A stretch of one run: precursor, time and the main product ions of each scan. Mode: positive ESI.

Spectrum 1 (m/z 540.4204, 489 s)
540.421 | 1.00 / 420.361 | 0.15
538.427 | 0.08 / 456.326 | 0.07
421.366 | 0.07 / 352.299 | 0.07
121.064 | 0.06 / 402.281 | 0.04
388.259 | 0.04 / 282.221 | 0.03
457.333 | 0.03 / 336.264 | 0.02
403.287 | 0.02 / 428.298 | 0.02
422.365 | 0.02 / 253.192 | 0.01

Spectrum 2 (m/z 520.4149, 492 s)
520.415 | 1.00 / 518.400 | 0.14
436.320 | 0.12 / 368.258 | 0.07
437.320 | 0.04 / 382.278 | 0.04
366.242 | 0.03 / 380.259 | 0.03
282.224 | 0.03 / 408.283 | 0.02
354.241 | 0.02 / 420.358 | 0.02
421.370 | 0.02 / 434.307 | 0.02
383.272 | 0.02 / 369.262 | 0.02
394.272 | 0.02 / 367.252 | 0.02

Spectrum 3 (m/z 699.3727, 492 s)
699.373 | 1.00 / 187.111 | 0.17
637.369 | 0.12 / 205.121 | 0.04
311.235 | 0.04 / 556.327 | 0.04
243.174 | 0.04 / 630.302 | 0.03
555.333 | 0.03 / 507.184 | 0.03
537.315 | 0.03 / 638.375 | 0.03
349.170 | 0.02 / 244.177 | 0.02
639.368 | 0.02 / 561.237 | 0.02
435.255 | 0.02 / 185.040 | 0.02

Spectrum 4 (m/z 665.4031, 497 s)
665.404 | 1.00 / 473.215 | 0.41
511.266 | 0.22 / 513.284 | 0.18
663.496 | 0.10 / 474.219 | 0.10
581.307 | 0.08 / 512.272 | 0.06
514.281 | 0.05 / 662.464 | 0.04
147.041 | 0.03 / 595.329 | 0.03
582.310 | 0.03 / 321.098 | 0.03
596.325 | 0.03 / 319.081 | 0.03
311.293 | 0.02

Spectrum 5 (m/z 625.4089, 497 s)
622.029 | 1.00 / 623.032 | 0.22
540.005 | 0.12 / 477.990 | 0.04
558.017 | 0.04 / 393.971 | 0.03
475.994 | 0.03 / 541.007 | 0.02
455.987 | 0.02 / 413.977 | 0.02

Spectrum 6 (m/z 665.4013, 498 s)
665.400 | 1.00 / 511.267 | 0.42
473.215 | 0.37 / 513.280 | 0.24
474.215 | 0.12 / 663.484 | 0.10
512.273 | 0.10 / 514.280 | 0.07
581.307 | 0.04 / 595.328 | 0.04
596.326 | 0.04 / 663.401 | 0.03
475.224 | 0.03

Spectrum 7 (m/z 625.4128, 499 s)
622.029 | 1.00 / 623.032 | 0.23
540.006 | 0.12 / 558.015 | 0.05
477.987 | 0.05 / 393.972 | 0.03
475.994 | 0.03 / 413.977 | 0.02

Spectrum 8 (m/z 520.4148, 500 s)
520.415 | 1.00 / 382.274 | 0.11
350.284 | 0.07 / 436.326 | 0.05
383.277 | 0.04 / 368.260 | 0.04
406.351 | 0.03 / 282.222 | 0.02
354.243 | 0.02 / 187.133 | 0.02
336.271 | 0.02 / 340.231 | 0.02
394.277 | 0.02 / 421.363 | 0.02
437.318 | 0.02 / 518.403 | 0.02
214.156 | 0.02 / 355.248 | 0.02

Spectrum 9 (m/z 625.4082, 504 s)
622.029 | 1.00 / 623.032 | 0.24
540.007 | 0.11 / 558.017 | 0.05
477.990 | 0.04 / 187.110 | 0.03
475.995 | 0.03 / 455.986 | 0.02
393.969 | 0.02 / 541.009 | 0.02

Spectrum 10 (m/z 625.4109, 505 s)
622.029 | 1.00 / 623.032 | 0.23
540.005 | 0.11 / 558.017 | 0.04
477.988 | 0.04 / 393.970 | 0.02
475.993 | 0.02 / 541.011 | 0.02
455.987 | 0.02

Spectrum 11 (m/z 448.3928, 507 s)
448.394 | 1.00 / 364.303 | 0.22
310.253 | 0.16 / 256.205 | 0.14
296.237 | 0.10 / 446.375 | 0.05
311.255 | 0.04 / 309.247 | 0.04

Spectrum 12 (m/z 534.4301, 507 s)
534.430 | 1.00 / 532.416 | 0.09
422.305 | 0.06 / 450.339 | 0.05
396.285 | 0.04 / 163.114 | 0.03
340.227 | 0.03 / 353.261 | 0.03

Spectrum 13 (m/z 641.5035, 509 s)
641.506 | 1.00 / 581.343 | 0.29
218.118 | 0.15 / 187.111 | 0.15
147.044 | 0.14 / 119.050 | 0.11
424.389 | 0.11 / 639.480 | 0.08
582.347 | 0.08 / 389.163 | 0.06
513.282 | 0.05 / 281.099 | 0.05
511.249 | 0.05 / 639.444 | 0.05

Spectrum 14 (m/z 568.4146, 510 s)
568.414 | 1.00 / 377.157 | 0.10
282.281 | 0.08 / 310.309 | 0.07
484.322 | 0.06 / 566.397 | 0.06
430.277 | 0.04 / 416.260 | 0.03
283.280 | 0.03 / 299.306 | 0.02
485.325 | 0.02 / 378.156 | 0.02
327.334 | 0.02 / 311.305 | 0.02
498.340 | 0.02 / 565.570 | 0.02
336.272 | 0.01 / 328.337 | 0.01

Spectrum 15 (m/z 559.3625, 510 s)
119.049 | 1.00 / 281.101 | 0.28
137.060 | 0.23 / 187.110 | 0.21
263.092 | 0.14 / 311.239 | 0.09
120.053 | 0.08 / 243.174 | 0.06
241.157 | 0.05 / 473.289 | 0.04
173.095 | 0.04

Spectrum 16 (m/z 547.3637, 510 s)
187.112 | 1.00 / 119.049 | 0.30
188.113 | 0.18 / 281.104 | 0.12
137.060 | 0.12 / 243.170 | 0.09
205.118 | 0.08 / 311.236 | 0.06
145.097 | 0.06 / 135.041 | 0.05
159.080 | 0.05 / 263.093 | 0.04
545.404 | 0.04

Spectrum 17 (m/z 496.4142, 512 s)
496.416 | 1.00 / 412.321 | 0.08
494.413 | 0.04 / 358.270 | 0.04
413.327 | 0.04

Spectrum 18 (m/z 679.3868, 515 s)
147.043 | 1.00 / 119.049 | 0.28
243.173 | 0.23 / 173.094 | 0.15
311.236 | 0.12 / 427.138 | 0.11
187.111 | 0.10 / 148.047 | 0.07
159.080 | 0.06 / 185.130 | 0.06
174.101 | 0.04 / 165.053 | 0.04
244.178 | 0.04 / 225.162 | 0.04
283.245 | 0.04 / 120.053 | 0.04
109.099 | 0.03 / 157.100 | 0.03

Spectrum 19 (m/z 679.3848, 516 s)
147.043 | 1.00 / 119.049 | 0.27
243.174 | 0.24 / 173.094 | 0.17
187.111 | 0.13 / 148.047 | 0.12
311.237 | 0.11 / 159.080 | 0.07
427.140 | 0.07 / 241.157 | 0.04
185.129 | 0.04 / 157.098 | 0.04
351.147 | 0.04 / 244.178 | 0.04
161.096 | 0.04 / 312.238 | 0.03
174.099 | 0.03 / 225.165 | 0.03

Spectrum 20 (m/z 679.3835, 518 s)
147.044 | 1.00 / 243.173 | 0.33
119.049 | 0.26 / 187.111 | 0.19
311.237 | 0.18 / 159.078 | 0.12
351.142 | 0.10 / 159.117 | 0.09
148.045 | 0.08 / 173.096 | 0.07
185.132 | 0.07 / 244.178 | 0.06
312.241 | 0.06 / 174.101 | 0.05
173.130 | 0.05 / 120.051 | 0.05
121.060 | 0.05 / 241.161 | 0.05

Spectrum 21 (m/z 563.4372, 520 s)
420.362 | 1.00 / 563.435 | 0.89
421.367 | 0.36 / 144.080 | 0.35
282.281 | 0.25 / 310.311 | 0.24
327.340 | 0.10 / 299.307 | 0.07
145.084 | 0.06 / 282.226 | 0.06
422.371 | 0.05 / 283.294 | 0.05
336.268 | 0.04 / 309.324 | 0.04
268.205 | 0.04 / 352.303 | 0.03
479.337 | 0.03 / 560.424 | 0.03

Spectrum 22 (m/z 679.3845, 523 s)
147.043 | 1.00 / 187.111 | 0.57
243.173 | 0.38 / 311.238 | 0.17
148.047 | 0.09 / 244.176 | 0.09
174.102 | 0.07 / 188.113 | 0.07
312.239 | 0.06 / 123.117 | 0.06
119.050 | 0.05 / 173.133 | 0.05
242.165 | 0.05 / 351.143 | 0.05
187.146 | 0.04 / 131.048 | 0.04
157.101 | 0.04 / 241.159 | 0.04

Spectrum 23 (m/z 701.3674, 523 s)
701.367 | 1.00 / 632.299 | 0.06
509.181 | 0.05 / 563.223 | 0.05
435.252 | 0.02 / 537.320 | 0.02
187.110 | 0.02 / 488.427 | 0.02
564.219 | 0.02 / 633.301 | 0.02
147.042 | 0.01 / 243.175 | 0.01
631.288 | 0.01 / 373.126 | 0.01
119.047 | 0.01 / 123.115 | 0.01

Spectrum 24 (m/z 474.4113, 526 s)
322.253 | 1.00 / 474.410 | 0.85
323.256 | 0.38 / 268.205 | 0.31
472.413 | 0.22 / 336.266 | 0.17
131.084 | 0.17 / 392.329 | 0.14
324.273 | 0.12 / 254.192 | 0.10
338.286 | 0.10 / 122.095 | 0.10
390.317 | 0.08 / 391.325 | 0.08
337.275 | 0.08 / 253.180 | 0.07
184.111 | 0.07 / 386.378 | 0.07

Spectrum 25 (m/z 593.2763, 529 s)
593.276 | 1.00 / 309.218 | 0.52
533.256 | 0.20 / 310.222 | 0.08
534.260 | 0.06 / 460.221 | 0.04
535.260 | 0.04 / 403.171 | 0.03
505.224 | 0.03 / 447.217 | 0.03

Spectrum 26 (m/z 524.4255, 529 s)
524.425 | 1.00 / 440.331 | 0.10
372.267 | 0.08 / 522.414 | 0.08
386.279 | 0.07 / 441.332 | 0.06
105.070 | 0.04

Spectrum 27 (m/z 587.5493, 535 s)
587.549 | 1.00 / 587.434 | 0.04

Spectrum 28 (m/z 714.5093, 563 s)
222.111 | 1.00 / 714.509 | 0.50
578.383 | 0.30 / 223.117 | 0.19
320.149 | 0.17 / 358.237 | 0.14
234.111 | 0.13 / 532.342 | 0.12
438.338 | 0.11 / 579.387 | 0.10
508.307 | 0.09 / 274.104 | 0.07
270.222 | 0.07 / 533.342 | 0.06
180.099 | 0.06 / 392.293 | 0.06
109.100 | 0.06 / 456.276 | 0.05

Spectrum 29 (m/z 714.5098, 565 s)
222.112 | 1.00 / 714.511 | 0.47
578.384 | 0.21 / 223.115 | 0.17
358.238 | 0.15 / 234.112 | 0.13
508.304 | 0.12 / 579.386 | 0.11
270.220 | 0.11 / 532.341 | 0.10
274.108 | 0.10 / 180.100 | 0.10
221.104 | 0.09 / 320.149 | 0.09
438.334 | 0.08 / 456.272 | 0.06
410.236 | 0.06 / 205.083 | 0.05

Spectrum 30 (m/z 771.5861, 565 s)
771.583 | 1.00 / 184.074 | 0.43
769.563 | 0.37 / 601.520 | 0.19
554.469 | 0.08 / 195.003 | 0.07
769.498 | 0.06 / 633.450 | 0.06
602.516 | 0.06 / 769.450 | 0.05
218.118 | 0.05 / 634.448 | 0.04
147.043 | 0.04

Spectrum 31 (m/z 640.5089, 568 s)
640.509 | 1.00 / 638.495 | 0.29
502.371 | 0.20 / 448.323 | 0.11
500.351 | 0.09 / 556.417 | 0.06
449.326 | 0.05 / 503.365 | 0.04
597.400 | 0.04 / 283.263 | 0.04
557.406 | 0.04 / 486.357 | 0.03
501.360 | 0.03 / 354.238 | 0.03

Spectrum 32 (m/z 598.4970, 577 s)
598.499 | 1.00 / 596.479 | 0.26
460.355 | 0.12 / 458.341 | 0.06
406.310 | 0.06 / 461.364 | 0.06
444.321 | 0.04 / 514.402 | 0.04
420.363 | 0.04 / 446.336 | 0.04
515.415 | 0.03 / 325.240 | 0.03
448.349 | 0.03

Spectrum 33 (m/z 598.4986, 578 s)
598.499 | 1.00 / 596.480 | 0.28
460.360 | 0.15 / 514.403 | 0.09
458.341 | 0.09 / 406.312 | 0.08
461.352 | 0.06 / 446.350 | 0.04
404.304 | 0.03 / 459.348 | 0.03
444.342 | 0.03 / 445.324 | 0.03
312.237 | 0.03 / 528.418 | 0.03

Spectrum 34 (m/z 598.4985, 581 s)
598.498 | 1.00 / 596.482 | 0.31
460.355 | 0.15 / 514.405 | 0.09
406.309 | 0.08 / 458.341 | 0.08
461.356 | 0.05 / 405.293 | 0.05
446.341 | 0.05 / 448.347 | 0.03
407.303 | 0.03 / 312.235 | 0.03
444.323 | 0.03 / 464.393 | 0.03
228.139 | 0.02 / 394.321 | 0.02
404.295 | 0.02 / 486.370 | 0.02

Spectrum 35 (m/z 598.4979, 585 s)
598.497 | 1.00 / 596.484 | 0.58
460.359 | 0.18 / 406.312 | 0.14
458.336 | 0.09 / 514.405 | 0.08
446.340 | 0.07 / 404.295 | 0.06
312.232 | 0.05 / 444.332 | 0.04
407.322 | 0.04 / 462.361 | 0.04
420.333 | 0.03 / 530.435 | 0.03

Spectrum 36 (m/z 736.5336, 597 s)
736.534 | 1.00 / 184.073 | 0.01

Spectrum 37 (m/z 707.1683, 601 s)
707.168 | 1.00 / 355.071 | 0.06
357.068 | 0.05 / 356.072 | 0.05
225.050 | 0.03 / 361.026 | 0.03
223.065 | 0.03 / 358.070 | 0.03
359.032 | 0.03 / 300.062 | 0.03
299.061 | 0.03 / 266.999 | 0.03
343.016 | 0.02 / 371.097 | 0.02
285.008 | 0.02 / 360.024 | 0.02
430.088 | 0.02 / 286.010 | 0.02

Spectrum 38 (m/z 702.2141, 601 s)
355.070 | 1.00 / 223.063 | 0.52
359.027 | 0.50 / 299.063 | 0.40
356.069 | 0.32 / 429.090 | 0.25
341.021 | 0.24 / 225.041 | 0.21
285.007 | 0.20 / 357.066 | 0.20
430.085 | 0.17 / 371.101 | 0.15
300.061 | 0.13 / 573.486 | 0.12
149.042 | 0.11 / 281.051 | 0.11
286.011 | 0.11 / 224.064 | 0.11

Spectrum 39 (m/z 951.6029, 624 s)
951.601 | 1.00 / 681.345 | 0.03
674.391 | 0.03

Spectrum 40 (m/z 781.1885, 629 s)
781.188 | 1.00 / 184.072 | 0.48
357.066 | 0.11 / 355.071 | 0.10
356.072 | 0.08 / 223.063 | 0.07
299.061 | 0.06 / 359.027 | 0.05
300.061 | 0.04 / 285.010 | 0.04
301.058 | 0.04 / 358.069 | 0.04
361.029 | 0.03 / 373.096 | 0.03
185.078 | 0.03 / 371.099 | 0.03
431.087 | 0.03 / 225.062 | 0.03

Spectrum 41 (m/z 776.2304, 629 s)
355.070 | 1.00 / 356.070 | 0.51
299.060 | 0.50 / 371.101 | 0.39
223.062 | 0.36 / 359.026 | 0.35
429.088 | 0.30 / 341.018 | 0.24
357.067 | 0.21 / 281.049 | 0.20
285.008 | 0.19 / 184.074 | 0.17
430.090 | 0.16 / 301.054 | 0.14
360.028 | 0.14 / 372.105 | 0.13
266.998 | 0.13 / 149.043 | 0.12

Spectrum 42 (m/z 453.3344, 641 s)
187.036 | 1.00 / 188.040 | 0.14
453.332 | 0.11

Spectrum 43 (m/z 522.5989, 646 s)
522.599 | 1.00 / 190.901 | 0.12

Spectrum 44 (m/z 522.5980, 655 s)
522.597 | 1.00 / 190.901 | 0.07

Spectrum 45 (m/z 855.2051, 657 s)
855.208 | 1.00 / 355.069 | 0.30
356.069 | 0.27 / 357.069 | 0.21
223.061 | 0.11 / 299.063 | 0.10
431.084 | 0.07 / 359.030 | 0.07
371.102 | 0.07 / 358.068 | 0.06
445.113 | 0.05 / 360.032 | 0.05
285.007 | 0.05 / 149.045 | 0.05
300.062 | 0.05 / 430.089 | 0.04
343.017 | 0.04 / 372.101 | 0.04

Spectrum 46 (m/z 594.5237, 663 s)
594.526 | 1.00 / 310.311 | 0.07
591.368 | 0.04

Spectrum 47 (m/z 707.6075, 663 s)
707.605 | 1.00 / 705.491 | 0.02

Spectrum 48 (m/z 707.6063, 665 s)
707.606 | 1.00 / 705.591 | 0.04
190.903 | 0.01

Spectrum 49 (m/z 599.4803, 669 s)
599.481 | 1.00 / 596.531 | 0.09

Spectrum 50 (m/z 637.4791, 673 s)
637.480 | 1.00 / 283.262 | 0.17
337.277 | 0.10 / 311.298 | 0.07

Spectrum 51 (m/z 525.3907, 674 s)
522.598 | 1.00 / 523.602 | 0.48
525.393 | 0.12 / 190.900 | 0.05

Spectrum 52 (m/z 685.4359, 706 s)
685.436 | 1.00 / 173.988 | 0.01

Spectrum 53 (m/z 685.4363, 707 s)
685.436 | 1.00

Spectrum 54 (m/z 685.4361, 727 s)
685.436 | 1.00 / 615.498 | 0.19
616.495 | 0.11 / 90.978 | 0.05
215.999 | 0.04

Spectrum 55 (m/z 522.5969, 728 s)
522.597 | 1.00 / 520.495 | 0.07

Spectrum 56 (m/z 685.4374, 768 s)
685.438 | 1.00 / 684.554 | 0.05

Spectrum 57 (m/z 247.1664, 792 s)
124.086 | 1.00 / 148.085 | 0.29
125.088 | 0.12 / 107.064 | 0.07
149.093 | 0.07 / 165.116 | 0.06
83.063 | 0.05

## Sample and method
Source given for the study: food metagenome
MS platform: maXis
Preparation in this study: Standard ethanol extraction of food; C18 reversed-phase UHPLC, Bruker maXis Impact QTOF, positive polarity LC-MS/MS.
Study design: Untargeted LC-MS/MS profiling of many fruit, vegetable and mixed food items from the Global FoodOmics project, each extracted with ethanol. The design is a catalogue of different foods, with blanks and standard mixes.
Sample: method: C18 UHPLC, positive mode, maXis Impact; extract: ethanol; material: Lemon_peel
Data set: GFOP - Food - plate26 fruit/veg mixed
MassIVE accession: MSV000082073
